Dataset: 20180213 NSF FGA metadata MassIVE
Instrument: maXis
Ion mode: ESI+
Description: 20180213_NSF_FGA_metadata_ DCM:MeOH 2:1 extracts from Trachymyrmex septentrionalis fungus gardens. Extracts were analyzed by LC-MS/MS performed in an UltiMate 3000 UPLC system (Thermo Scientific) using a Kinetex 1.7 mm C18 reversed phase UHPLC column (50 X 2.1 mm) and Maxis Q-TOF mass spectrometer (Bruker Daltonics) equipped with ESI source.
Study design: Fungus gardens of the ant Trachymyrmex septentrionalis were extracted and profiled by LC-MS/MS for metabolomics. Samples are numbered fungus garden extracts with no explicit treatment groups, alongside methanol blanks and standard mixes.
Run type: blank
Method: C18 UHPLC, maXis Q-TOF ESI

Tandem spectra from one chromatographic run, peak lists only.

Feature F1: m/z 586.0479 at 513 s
m/z|Relative intensity
167.9943|0.34
171.1199|0.18
218.1537|0.17
226.9134|0.14
281.9097|0.14
334.0906|0.13
393.9759|0.22
475.9881|0.15
558.0142|1.00
583.3895|0.13
583.4830|0.17
583.5800|0.24
584.5212|0.23
586.0453|0.28

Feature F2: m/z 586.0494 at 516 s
m/z|Relative intensity
108.0923|0.21
135.1046|0.18
167.9922|0.23
175.1335|0.19
197.1313|0.16
234.2081|0.15
310.9581|0.16
320.3242|0.20
364.3652|0.16
558.0167|1.00
570.4430|0.16
584.4473|0.21
584.5054|0.25
586.0455|0.69

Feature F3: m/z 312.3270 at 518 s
m/z|Relative intensity
95.0877|0.11
97.1013|0.11
102.0924|0.07
130.1149|0.06
131.9314|0.07
172.1671|0.06
173.0660|0.06
173.1090|0.07
199.1973|0.06
226.2010|0.04
310.3091|0.05
312.3258|1.00

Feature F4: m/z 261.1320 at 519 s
m/z|Relative intensity
95.0469|0.18
107.0574|0.05
120.0780|0.05
166.0768|0.21
184.0966|0.16
185.0946|0.04
208.8717|0.18
259.1398|0.12
261.1297|1.00

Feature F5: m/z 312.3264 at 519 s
m/z|Relative intensity
114.0965|0.08
195.1364|0.08
207.0295|0.06
225.0391|0.07
310.2306|0.06
310.3115|0.13
312.3260|1.00

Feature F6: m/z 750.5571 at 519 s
m/z|Relative intensity
161.1367|0.16
164.0044|0.16
195.0071|0.27
256.1569|0.17
390.2585|0.15
453.2132|0.41
454.2308|0.21
579.3503|0.67
580.3563|0.15
675.9305|0.15
705.4998|1.00
706.5074|0.38
747.4768|0.19
748.4676|0.18

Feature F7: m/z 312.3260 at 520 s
m/z|Relative intensity
97.1007|0.08
111.1187|0.05
127.1109|0.05
180.0814|0.05
187.1110|0.04
198.1692|0.07
206.1619|0.09
209.0271|0.07
228.2295|0.13
234.8870|0.06
268.2841|0.05
281.0508|0.07
310.3064|0.11
312.3275|1.00

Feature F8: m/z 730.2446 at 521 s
m/z|Relative intensity
137.1331|0.12
195.0037|1.00
215.1957|0.08
223.0669|0.08
299.0728|0.11
355.0710|0.14
356.0804|0.08
359.0301|0.10
537.4913|0.15
538.4410|0.08
538.5004|0.13
539.4999|0.09
727.4821|0.79
728.4863|0.69

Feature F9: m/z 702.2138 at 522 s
m/z|Relative intensity
223.0654|0.51
225.0452|0.26
266.9972|0.33
281.0526|0.39
285.0109|0.29
299.0629|0.61
341.0189|0.31
355.0705|1.00
356.0671|0.42
357.0696|0.25
359.0306|0.39
429.0860|0.21
430.0903|0.19
579.3566|0.32

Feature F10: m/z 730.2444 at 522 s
m/z|Relative intensity
135.0782|0.06
195.0026|1.00
227.0438|0.05
263.0997|0.04
327.2855|0.05
359.0332|0.05
430.2524|0.05
456.7547|0.05
537.4904|0.25
538.4971|0.09
559.4656|0.13
727.4788|0.99
728.4847|0.66
728.5800|0.05

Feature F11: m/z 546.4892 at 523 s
m/z|Relative intensity
95.0825|0.17
113.9609|0.18
139.1494|0.14
204.1440|0.15
284.8245|0.20
331.3146|0.16
371.7515|0.18
397.3773|0.15
495.0034|0.15
529.4778|0.15
543.4631|0.17
544.4857|0.46
544.5378|0.20
546.4932|1.00

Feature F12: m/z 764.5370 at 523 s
m/z|Relative intensity
173.1340|0.05
184.0740|0.06
195.0106|0.06
327.0759|0.10
453.2242|0.22
454.2018|0.05
454.2384|0.07
579.3600|0.42
580.3654|0.16
581.3654|0.05
705.5002|1.00
706.5060|0.29
707.5052|0.15
727.4758|0.20

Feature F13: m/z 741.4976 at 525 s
m/z|Relative intensity
97.1052|0.12
148.1482|0.17
173.0973|0.12
195.0037|1.00
299.0539|0.14
368.7476|0.16
415.1635|0.12
510.0270|0.12
548.4572|0.11
551.4426|0.11
551.5049|0.25
565.5060|0.23
611.4028|0.11
741.5023|0.89

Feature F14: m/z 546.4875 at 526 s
m/z|Relative intensity
105.0655|0.13
149.1320|0.13
193.0094|0.18
238.2178|0.17
243.0258|0.12
257.2272|0.14
382.3489|0.12
405.0776|0.15
453.9898|0.14
475.9872|0.13
477.1910|0.12
528.4666|0.11
544.4977|0.12
546.4885|1.00

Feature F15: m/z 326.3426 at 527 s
m/z|Relative intensity
116.1152|0.16
156.1760|0.14
204.9902|0.17
225.1569|0.11
229.1196|0.10
233.9128|0.16
234.0356|0.13
234.9010|0.10
241.8640|0.09
262.1775|0.09
267.0106|0.16
269.2155|0.10
280.1197|0.08
326.3452|1.00

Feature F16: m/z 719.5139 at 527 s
m/z|Relative intensity
110.1105|0.23
195.0020|0.35
327.0838|0.24
366.3720|0.22
420.4203|0.28
453.2251|1.00
551.5065|0.41
579.3589|0.34
579.5521|0.28
593.3813|0.62
594.4033|0.23
705.5009|0.42
706.5085|0.23
719.5067|0.70

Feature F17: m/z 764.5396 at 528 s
m/z|Relative intensity
308.2990|0.07
327.0862|0.05
328.0810|0.05
453.2265|0.24
579.3069|0.04
579.3631|0.55
580.3580|0.14
594.3799|0.04
705.5063|1.00
706.5119|0.30
707.5065|0.15
727.4799|0.14

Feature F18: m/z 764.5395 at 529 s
m/z|Relative intensity
251.0435|0.08
327.0754|0.26
377.1847|0.08
453.2166|0.60
454.2216|0.18
579.2958|0.10
579.3522|1.00
580.3640|0.28
581.3706|0.10
705.5000|0.96
706.4979|0.54
707.5058|0.22
708.5073|0.07
727.4643|0.18

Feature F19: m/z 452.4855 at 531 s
m/z|Relative intensity
121.0997|0.09
130.0969|0.11
135.0652|0.10
160.1260|0.10
239.0346|0.07
287.1585|0.04
293.1420|0.08
329.1827|0.07
338.3328|0.07
371.4473|0.05
409.0882|0.04
450.3914|0.06
452.4802|1.00

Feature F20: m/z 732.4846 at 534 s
m/z|Relative intensity
176.9921|0.09
195.0026|1.00
195.0327|0.06
196.0082|0.07
236.0800|0.05
305.1608|0.06
345.3172|0.07
363.3441|0.06
373.2386|0.05
537.4894|0.13
575.4967|0.06
728.4888|0.19
729.4709|0.07
729.5035|0.06

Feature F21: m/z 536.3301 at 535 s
m/z|Relative intensity
95.0897|0.12
109.1018|0.18
147.1194|0.16
187.9169|0.10
253.0435|1.00
281.3000|0.13
282.2797|0.23
309.1044|0.78
310.1232|0.14
318.7955|0.11
365.1684|0.57
408.8072|0.14
533.4734|0.14
534.5063|0.24

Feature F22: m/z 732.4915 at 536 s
m/z|Relative intensity
184.0799|0.07
195.0052|1.00
207.2088|0.11
223.0665|0.07
239.1005|0.07
241.1704|0.06
370.0702|0.07
538.4878|0.09
539.4938|0.08
616.1478|0.06
728.4729|0.10
728.5380|0.06
729.4955|0.18
732.4888|0.08

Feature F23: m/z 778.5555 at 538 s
m/z|Relative intensity
202.1691|0.11
437.2072|0.11
453.2204|0.14
454.2154|0.12
467.2404|0.19
468.2491|0.11
579.3681|0.18
593.3810|0.41
594.4003|0.20
605.5331|0.11
719.4355|0.13
719.5134|1.00
720.5204|0.50
721.5225|0.23

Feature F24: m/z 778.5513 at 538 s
m/z|Relative intensity
184.0773|0.12
210.1517|0.11
251.0438|0.12
308.3018|0.11
453.2219|0.15
467.2251|0.15
579.3539|0.16
580.3599|0.25
593.3092|0.11
593.3787|0.37
594.3837|0.14
719.5240|1.00
720.5239|0.72
721.5151|0.13

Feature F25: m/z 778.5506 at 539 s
m/z|Relative intensity
103.0719|0.10
151.1163|0.09
195.1221|0.09
328.0851|0.20
429.0940|0.10
453.2152|0.22
506.6707|0.10
579.3526|0.21
593.3757|0.40
594.3713|0.22
607.3824|0.10
719.5132|1.00
720.5272|0.52
721.5286|0.23

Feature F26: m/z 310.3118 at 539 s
m/z|Relative intensity
114.1210|0.72
150.0920|0.68
172.1560|0.76
175.1106|0.30
198.1835|0.67
200.1216|0.60
219.0993|0.33
222.1116|0.92
228.2394|1.00
268.3059|0.94

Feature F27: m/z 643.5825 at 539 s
m/z|Relative intensity
121.0156|0.07
149.1370|0.11
171.0236|0.09
236.0823|0.08
240.1855|0.07
252.2443|0.08
363.3406|0.07
364.3589|1.00
392.2995|0.09
518.5038|0.08
531.2854|0.09
641.5211|0.08
641.5687|0.11
643.5821|0.07

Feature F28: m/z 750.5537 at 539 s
m/z|Relative intensity
122.1053|0.22
159.1165|0.22
169.0021|0.24
195.0049|0.49
198.9704|0.43
217.1936|0.19
258.1111|0.17
307.1076|0.17
453.2119|0.23
579.3577|0.92
606.5416|0.20
659.2710|0.18
705.5110|1.00
748.3001|0.18

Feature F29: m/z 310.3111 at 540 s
m/z|Relative intensity
97.0994|0.36
137.1197|0.47
207.1672|0.33
216.1881|0.35
228.2384|1.00
249.0320|0.37
250.1306|0.25
270.2727|0.28
286.1988|0.25
296.0230|0.23

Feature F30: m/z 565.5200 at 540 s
m/z|Relative intensity
110.1012|0.18
124.1189|0.18
133.1013|0.16
151.1534|0.16
281.2946|0.30
282.2760|1.00
282.3170|0.18
283.2875|0.18
300.2116|0.17
310.3076|0.20
311.3051|0.18
367.2308|0.16
403.3810|0.19
563.5287|0.55

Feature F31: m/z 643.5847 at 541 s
m/z|Relative intensity
107.0471|0.12
121.0131|0.21
133.0427|0.12
137.0102|0.18
147.1121|0.12
153.0041|0.14
167.1429|0.11
172.0159|0.11
336.3209|0.14
364.3555|1.00
364.4212|0.11
365.3539|0.30
391.2968|0.10
640.5779|0.15

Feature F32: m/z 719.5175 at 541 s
m/z|Relative intensity
195.0051|0.32
327.0817|0.59
364.3561|0.15
420.4226|0.27
453.2233|0.46
467.2429|0.34
551.5020|0.14
579.3493|0.41
580.3661|0.21
580.5290|0.15
593.3782|0.66
594.3774|0.25
595.3721|0.15
719.5176|1.00

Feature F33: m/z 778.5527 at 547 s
m/z|Relative intensity
223.0648|0.15
281.0495|0.10
327.0742|0.12
355.0685|0.32
357.0624|0.12
359.0246|0.11
431.0894|0.11
453.2188|0.18
467.2344|0.14
579.3577|0.22
593.3787|0.35
594.3762|0.12
719.5133|1.00
720.5163|0.37

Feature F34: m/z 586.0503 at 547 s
m/z|Relative intensity
115.0722|0.11
191.9641|0.10
206.2018|0.12
265.2735|0.10
299.3054|0.11
456.0027|0.25
469.6668|0.13
475.9933|0.26
529.4727|0.10
558.0220|1.00
559.0212|0.18
583.4906|0.33
584.5052|0.24
586.0493|0.59

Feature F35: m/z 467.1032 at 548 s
m/z|Relative intensity
126.9808|0.09
141.0686|0.06
182.1494|0.05
272.1496|0.04
328.9828|0.06
361.0177|0.05
361.0446|0.05
410.3683|0.04
437.3794|0.05
449.0843|0.05
464.3282|0.05
464.4277|0.07
464.5236|0.04
467.1019|1.00

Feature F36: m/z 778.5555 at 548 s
m/z|Relative intensity
281.0516|0.10
297.0809|0.11
299.0615|0.13
355.0725|0.28
357.0659|0.10
371.1000|0.10
429.0893|0.14
467.2345|0.12
579.3621|0.20
593.3740|0.39
594.3787|0.11
719.5143|1.00
720.5200|0.71
721.5238|0.11

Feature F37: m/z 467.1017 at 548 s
m/z|Relative intensity
154.0785|0.07
170.1849|0.05
195.1532|0.06
207.0301|0.04
231.1511|0.05
280.1815|0.06
285.0320|0.05
291.1274|0.05
313.2619|0.08
321.1948|0.05
344.0190|0.05
451.3511|0.05
465.3340|0.10
467.1071|1.00

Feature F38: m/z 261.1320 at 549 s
m/z|Relative intensity
131.0812|0.05
141.0564|0.10
156.0769|0.06
167.0741|0.11
168.0772|0.10
180.0436|0.10
201.1195|0.08
242.1588|0.07
243.0441|0.07
261.1318|1.00

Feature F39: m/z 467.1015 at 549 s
m/z|Relative intensity
105.0787|0.13
179.0472|0.10
179.0879|0.09
257.8672|0.08
259.1606|0.08
295.2281|0.13
299.0577|0.07
325.1079|0.07
375.0657|0.07
464.4253|0.14
464.4829|0.10
465.3290|0.08
465.4878|0.07
467.1012|1.00

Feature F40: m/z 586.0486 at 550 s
m/z|Relative intensity
125.9919|0.13
290.0048|0.14
293.2500|0.13
355.2183|0.15
393.9665|0.29
434.3822|0.13
455.9887|0.19
475.9933|0.14
476.9970|0.19
558.0116|1.00
582.4552|0.16
583.4785|0.30
584.5265|0.22
586.0399|0.43

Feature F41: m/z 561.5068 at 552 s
m/z|Relative intensity
109.0994|0.16
111.1043|0.15
126.1404|0.17
179.1915|0.17
207.2110|0.16
233.2267|0.14
251.0594|0.23
287.2047|0.15
366.4033|0.16
367.3097|0.28
393.3055|0.14
559.3833|0.21
559.4883|1.00
561.5113|0.51

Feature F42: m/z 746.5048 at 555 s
m/z|Relative intensity
121.1003|0.07
124.0878|0.06
147.1154|0.06
195.0031|1.00
196.0094|0.06
294.2756|0.06
326.8234|0.04
551.4965|0.16
574.4850|0.04
742.4943|0.07
743.5095|0.18

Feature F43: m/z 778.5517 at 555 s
m/z|Relative intensity
118.0907|0.05
327.0817|0.17
328.0868|0.05
355.0671|0.13
453.2170|0.32
454.2197|0.05
467.2300|0.20
579.3603|0.33
580.3698|0.10
593.3763|0.44
594.3779|0.16
719.5212|1.00
720.5217|0.50
721.5164|0.19

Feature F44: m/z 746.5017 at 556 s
m/z|Relative intensity
195.0026|1.00
241.0664|0.07
251.1113|0.06
360.0168|0.04
417.4139|0.04
489.2664|0.04
551.5030|0.15
552.4998|0.04
573.4828|0.05
574.4844|0.04
575.5192|0.04
577.5078|0.04
742.5062|0.10

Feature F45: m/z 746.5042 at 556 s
m/z|Relative intensity
195.0046|1.00
239.2407|0.04
551.5047|0.10
552.5004|0.04
742.4972|0.08
743.5092|0.04
744.5099|0.06
744.8586|0.04

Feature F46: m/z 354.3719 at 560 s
m/z|Relative intensity
130.1239|0.08
159.0441|0.05
173.1130|0.05
199.9729|0.13
270.2767|0.05
286.0175|0.06
307.1974|0.07
310.3436|0.09
339.2144|0.07
352.2319|0.06
354.3721|1.00

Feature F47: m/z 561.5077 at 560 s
m/z|Relative intensity
109.0972|0.23
136.1337|0.18
192.1007|0.18
205.1864|0.18
221.2365|0.24
252.0990|0.22
282.2819|0.20
309.2253|0.20
477.0044|0.22
500.5501|0.16
558.5021|0.46
558.5924|0.22
559.4910|1.00
561.5092|0.80

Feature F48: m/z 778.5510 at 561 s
m/z|Relative intensity
198.9707|0.05
281.0576|0.05
327.0810|0.13
355.0704|0.05
453.2148|0.20
467.2342|0.12
579.3599|0.26
580.3538|0.05
593.3733|0.41
594.3795|0.19
719.5098|1.00
720.5195|0.50
721.5200|0.11
741.5024|0.05

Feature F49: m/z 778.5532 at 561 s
m/z|Relative intensity
251.0529|0.05
327.0779|0.19
453.2173|0.23
454.2208|0.07
467.1924|0.04
467.2326|0.15
579.3596|0.26
580.3686|0.10
593.3716|0.33
594.3820|0.08
595.3672|0.05
719.5175|1.00
720.5229|0.48
721.5187|0.13

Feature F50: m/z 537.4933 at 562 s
m/z|Relative intensity
151.1442|0.11
177.1635|0.10
282.2793|1.00
283.2781|0.35
299.3070|0.15
300.3183|0.13
302.8952|0.10
303.3031|0.11
318.7768|0.13
381.7968|0.16
408.7813|0.10
433.2076|0.11
453.7856|0.25
535.4946|0.33

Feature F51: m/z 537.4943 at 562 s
m/z|Relative intensity
176.1542|0.17
233.7954|0.12
282.2814|1.00
283.2805|0.25
299.3056|0.15
318.8068|0.29
363.7983|0.14
381.1045|0.20
381.7868|0.12
408.8012|0.22
420.2458|0.12
534.4258|0.13
535.4977|0.57
537.4901|0.16

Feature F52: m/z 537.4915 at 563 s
m/z|Relative intensity
109.1030|0.24
145.1075|0.13
158.1054|0.15
203.0831|0.13
282.2793|1.00
283.2823|0.37
299.3031|0.18
308.1226|0.13
318.7939|0.17
336.8032|0.15
374.3790|0.17
381.7961|0.12
408.7895|0.19
535.4932|0.58

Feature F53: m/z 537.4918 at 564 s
m/z|Relative intensity
109.1023|0.18
163.1494|0.22
281.2989|0.28
282.2809|1.00
283.2757|0.28
295.2502|0.16
299.3003|0.24
318.8036|0.30
363.7904|0.36
372.3107|0.15
408.7916|0.25
453.7849|0.31
535.4836|0.25
537.4872|0.39

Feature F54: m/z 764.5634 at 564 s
m/z|Relative intensity
195.0004|0.27
198.9756|0.33
298.9568|0.27
308.3046|0.23
327.0779|0.32
453.2200|0.48
454.0811|0.22
579.3618|0.83
581.3709|0.27
593.3647|0.21
705.5029|0.63
706.4921|0.38
719.5126|1.00
720.5159|0.60

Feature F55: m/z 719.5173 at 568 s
m/z|Relative intensity
187.0757|0.13
195.0029|0.14
327.0789|0.61
328.0833|0.15
453.2184|0.61
454.2283|0.15
467.2354|0.37
468.2345|0.11
551.5007|0.14
579.3615|0.33
580.3585|0.21
593.3739|0.78
594.3797|0.16
719.5151|1.00

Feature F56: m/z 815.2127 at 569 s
m/z|Relative intensity
167.0603|0.19
221.0863|0.34
225.0472|0.13
239.0928|0.17
281.0532|0.61
285.0100|0.20
299.0642|0.43
300.0649|0.17
341.0178|0.22
355.0735|1.00
356.0659|0.27
357.0716|0.12
359.0318|0.15
400.9859|0.16

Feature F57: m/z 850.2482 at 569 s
m/z|Relative intensity
223.0659|0.23
281.0523|0.16
285.0119|0.16
299.0643|0.27
300.0641|0.09
341.0214|0.17
355.0728|1.00
356.0744|0.34
357.0726|0.21
359.0346|0.19
371.1035|0.28
372.1049|0.10
429.0917|0.24
445.1214|0.09

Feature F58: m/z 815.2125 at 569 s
m/z|Relative intensity
149.0463|0.29
221.0858|0.31
225.0433|0.20
239.0959|0.34
267.0007|0.18
281.0535|0.30
285.0123|0.26
299.0637|0.52
341.0209|0.17
355.0732|1.00
356.0712|0.30
357.0689|0.18
359.0319|0.21
415.0380|0.16

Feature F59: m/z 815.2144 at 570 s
m/z|Relative intensity
149.0451|0.19
167.0560|0.17
221.0854|0.24
225.0434|0.20
239.0973|0.31
281.0510|0.41
285.0116|0.18
299.0634|0.56
300.0653|0.14
341.0164|0.17
355.0707|1.00
356.0710|0.33
357.0695|0.21
415.0371|0.25

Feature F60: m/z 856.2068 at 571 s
m/z|Relative intensity
149.0445|0.10
223.0689|0.16
281.0479|0.09
283.0524|0.10
341.0165|0.10
355.0710|0.12
356.0749|0.16
357.0703|0.26
358.0706|0.10
359.0656|0.08
371.1074|0.08
372.0961|0.09
373.1014|0.12
856.2076|1.00
